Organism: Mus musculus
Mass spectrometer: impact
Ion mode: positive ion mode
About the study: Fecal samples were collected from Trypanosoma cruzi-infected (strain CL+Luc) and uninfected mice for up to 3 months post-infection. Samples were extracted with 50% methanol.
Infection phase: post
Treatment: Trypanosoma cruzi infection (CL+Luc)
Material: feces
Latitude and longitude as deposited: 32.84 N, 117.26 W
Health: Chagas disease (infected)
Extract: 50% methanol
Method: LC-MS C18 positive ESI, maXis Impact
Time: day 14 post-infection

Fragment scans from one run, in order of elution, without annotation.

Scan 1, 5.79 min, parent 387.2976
dominant: 85.034 93.075 105.075 107.089 109.106 119.090 131.090 133.106 135.121 145.106 147.122 149.138 159.120 161.137 175.152 177.132 199.154 213.167 337.254 352.325 355.265 369.280

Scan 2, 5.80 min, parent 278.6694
dominant: 67.060 81.075 91.060 93.076 95.091 105.075 107.091 109.106 119.090 121.107 135.120 147.122 161.137 177.090 225.137 235.003
intermediate: 131.091 133.105 145.107 184.099 228.052 257.110

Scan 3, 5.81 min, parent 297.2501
dominant: 67.061 79.061 81.075 93.075 95.091 107.091 109.106 119.089 121.106 123.120 131.089 133.105 135.121 145.105 147.121 151.115 161.136 279.236
intermediate: 91.059 149.137 159.121 261.224

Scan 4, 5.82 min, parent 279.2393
dominant: 67.061 81.075 91.059 93.075 95.091 105.075 107.090 109.107 119.090 121.104 123.121 131.089 133.105 135.121 145.106 147.122 159.121 161.136 177.089 225.136 235.004 271.126

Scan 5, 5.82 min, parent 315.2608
dominant: 81.075 93.075 95.090 105.075 107.090 109.106 119.090 121.106 123.121 133.105 135.121 145.105 147.121 149.137 161.137
intermediate: 67.061 79.061 131.090 155.110 159.121 261.224 279.236

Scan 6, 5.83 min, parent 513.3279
dominant: 327.196 431.252 511.304
intermediate: 209.116 238.127 413.238 427.249 447.243 449.261 465.251 467.267 495.307 496.313
minor: 109.106 262.257 328.201 342.175 395.229 495.264

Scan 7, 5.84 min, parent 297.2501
dominant: 67.061 79.060 81.075 83.090 93.075 95.090 105.075 107.091 109.106 119.089 121.106 123.122 131.090 133.106 135.122 145.104 147.121 149.136 159.121 261.222 279.236
intermediate: 173.137

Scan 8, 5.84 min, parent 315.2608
dominant: 67.060 79.060 81.076 93.075 95.091 105.074 107.090 109.106 119.090 121.106 123.121 131.089 133.105 135.122 145.106 147.121 159.122 161.136
intermediate: 149.138 173.130 261.223 279.234

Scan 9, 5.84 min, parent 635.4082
dominant: 563.378 564.382
intermediate: 565.385
minor: 131.075 337.237

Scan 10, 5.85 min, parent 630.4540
dominant: 131.075 563.379
intermediate: 103.080 117.096 132.078 175.137 189.116
minor: 85.071 147.123 190.117 219.162 233.181 247.158 279.235 297.248 305.197 337.238 357.280 397.351 506.140 564.385 613.408

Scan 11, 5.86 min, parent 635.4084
dominant: 563.379 635.399
intermediate: 564.382
minor: 131.074 565.385

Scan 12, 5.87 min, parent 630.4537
dominant: 131.075 563.377
intermediate: 103.080 117.096 132.079 175.136 189.116
minor: 59.056 85.071 176.138 190.120 219.164 233.180 247.158 279.234 305.199 357.283 506.142 564.370 613.414 627.367 630.445

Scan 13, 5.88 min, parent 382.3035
dominant: 151.080 191.110
intermediate: 81.074 85.033 95.090 102.097 109.105 111.122 123.086 133.105 139.115 144.106 145.105 147.122 152.082 159.122 161.137 177.094 230.161 339.229 363.304 379.249

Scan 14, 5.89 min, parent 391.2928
dominant: 145.106 149.137 199.152 215.183 309.261 310.265 337.256 355.266
intermediate: 107.091 119.090 121.106 133.106 146.109 147.121 159.121 161.137 201.168 213.167 227.184 245.157 319.246 356.270

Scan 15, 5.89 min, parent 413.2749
dominant: 413.269
minor: 95.090 105.074 107.090 121.106 133.105 135.121 145.106 147.120 149.137 157.107 159.120 161.136 175.152 215.183 309.258 355.265 357.281 392.252 392.753 401.756 411.223

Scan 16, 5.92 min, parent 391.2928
dominant: 145.106 149.137 199.152 215.183 309.261 310.264 337.255 355.266
intermediate: 107.090 119.090 121.106 133.106 147.121 159.121 161.137 185.136 201.167 213.168 227.183 245.157 319.244 356.268

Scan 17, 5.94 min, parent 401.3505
dominant: 95.091 107.090 109.106 119.090 121.105 133.105 135.121 145.105 147.121 149.137 159.121 161.137 163.153 175.152 187.151 189.168 201.167 203.183 215.182 365.322 383.334 384.338

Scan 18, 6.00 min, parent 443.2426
dominant: 415.204 416.205
intermediate: 85.034 151.080 191.111
minor: 107.090 109.106 119.090 123.121 133.106 135.084 135.122 144.104 159.122 255.215 287.226 386.161 417.209 423.325 440.340 441.273 441.341

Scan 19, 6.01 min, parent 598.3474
dominant: 146.064 162.059 190.053 208.064 355.266 356.269
intermediate: 163.062 191.057 209.067 245.156 337.256
minor: 145.104 147.067 159.122 161.136 213.170 227.145 254.203 357.271 373.277 462.268 595.342

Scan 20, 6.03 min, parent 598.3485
dominant: 146.064 162.059 190.054 208.064 355.266 356.270
intermediate: 147.067 163.063 191.057 209.068 245.157 337.255
minor: 147.120 159.121 199.154 227.146 297.127 311.142 319.246 338.258 357.273 462.265

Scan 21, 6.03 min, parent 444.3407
dominant: 85.034 287.226 415.202 416.207 444.335
intermediate: 95.090 121.107 133.107 135.122 144.106 145.106 149.100 151.079 191.110 205.201 223.209 251.201 325.241 353.238 417.211
minor: 147.121 149.138

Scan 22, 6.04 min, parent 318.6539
dominant: 204.000 220.032 222.010 238.042 256.053 264.020 282.032
intermediate: 107.091 133.105 145.106 147.122 159.122 192.038 202.021 210.049 213.167 228.058 240.020 246.011 254.038 283.035 300.043

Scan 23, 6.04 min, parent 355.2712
dominant: 81.075 93.074 105.075 107.091 109.105 119.092 121.105 131.090 133.106 135.122 145.106 147.118 153.070 157.107 159.120 161.137 173.139 185.137 199.153 213.168 261.187 337.256

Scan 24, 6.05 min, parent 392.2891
dominant: 85.034 333.208
intermediate: 81.076 91.060 105.075 109.108 119.090 121.105 133.070 133.104 135.121 144.106 145.106 147.121 149.139 183.069 199.150 203.183 309.258 337.254 355.267 356.270

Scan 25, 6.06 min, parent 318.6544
dominant: 202.020 238.043 256.051 264.022 282.031
intermediate: 105.075 107.090 119.090 131.090 133.106 145.103 159.121 199.150 204.002 210.047 220.030 222.011 228.059 239.182 246.010 254.037 300.042

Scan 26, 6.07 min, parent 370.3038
dominant: 85.034 268.267 355.265 370.300
intermediate: 93.074 95.091 109.107 119.089 121.107 133.106 144.105 145.106 147.120 159.121 161.138 191.182 199.153 247.169 311.225 350.306 351.311 368.248

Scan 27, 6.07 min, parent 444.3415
dominant: 85.034 151.080 191.111 287.224 415.203 425.344
intermediate: 107.090 121.105 133.105 135.121 144.106 145.106 147.122 149.101 149.137 159.120 161.138 199.155 205.198 251.206 255.215 416.204

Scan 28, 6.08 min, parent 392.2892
dominant: 85.034
intermediate: 81.075 91.060 95.091 105.074 119.090 121.106 133.070 133.106 144.106 145.106 147.085 147.122 183.068 203.183 309.262 333.209 355.264
minor: 99.050 129.077 159.120 231.180

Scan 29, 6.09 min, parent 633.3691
dominant: 85.034 95.091 105.076 122.032 130.091 131.091 133.106 144.106 145.106 148.101 159.121 164.042 183.069 274.115 411.255 456.314 472.343 504.316 563.379
intermediate: 91.060 121.105 157.106

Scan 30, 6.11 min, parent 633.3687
dominant: 85.034 117.075 122.031 130.091 131.090 144.107 145.106 183.069 274.114 411.256 456.313 563.376
intermediate: 95.090 105.075 119.090 121.106 130.055 133.106 159.121 164.042 472.343 504.317
